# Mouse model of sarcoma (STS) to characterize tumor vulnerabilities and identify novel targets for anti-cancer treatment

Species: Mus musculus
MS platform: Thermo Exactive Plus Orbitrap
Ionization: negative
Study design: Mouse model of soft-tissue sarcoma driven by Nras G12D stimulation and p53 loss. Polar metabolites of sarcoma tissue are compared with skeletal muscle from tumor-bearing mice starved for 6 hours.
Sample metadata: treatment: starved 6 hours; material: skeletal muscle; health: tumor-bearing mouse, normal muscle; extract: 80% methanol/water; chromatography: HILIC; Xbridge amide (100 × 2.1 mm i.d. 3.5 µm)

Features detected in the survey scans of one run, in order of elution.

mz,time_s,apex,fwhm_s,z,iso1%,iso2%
457.051,508,3.5e4,8,-,-,-
343.100,508,3.1e4,6,-,-,-
196.074,508,2.8e4,22,-,-,-
147.066,508,2.6e4,5,-,-,-
103.040,508,2.6e4,30,-,-,-
256.903,508,2.5e4,25,-,-,-
158.082,508,2.1e4,26,-,-,-
480.184,510,1.3e5,6,1,17,-
185.112,510,4.4e4,55,-,-,-
587.980,510,4.3e4,20,-,-,-
258.182,510,4.2e4,6,-,-,-
259.141,510,4.1e4,5,-,-,-
394.185,510,3.6e4,11,-,-,-
431.142,510,3.0e4,6,-,-,-
304.229,510,2.4e4,26,-,-,-
101.024,510,2.3e4,7,-,-,-
113.036,510,1.8e4,25,-,-,-
239.017,511,8.2e4,17,-,-,-
175.025,511,8.1e4,25,-,-,-
202.026,511,7.6e4,33,1,17,-
263.976,511,4.0e4,22,-,-,-
148.063,511,3.1e4,6,-,-,-
222.015,511,3.0e4,23,-,-,-
280.036,511,2.3e4,8,-,-,-
158.925,511,2.2e4,21,-,-,-
135.030,511,2.0e4,7,-,-,-
274.153,511,1.9e4,5,-,-,-
164.072,511,1.4e4,24,-,-,-
317.064,511,1.3e4,7,-,-,-
104.035,511,1.3e4,24,-,-,-
175.061,511,1.2e4,23,-,-,-
102.056,511,1.2e4,24,-,-,-
169.046,511,1.1e4,11,-,-,-
133.019,511,1.1e4,12,-,-,-
322.045,511,1.0e4,9,-,-,-
120.012,511,9.8e3,9,-,-,-
198.984,511,9.8e3,21,-,-,-
167.044,511,9.0e3,20,-,-,-
159.066,511,8.6e3,23,-,-,-
169.087,511,7.9e3,21,-,-,-
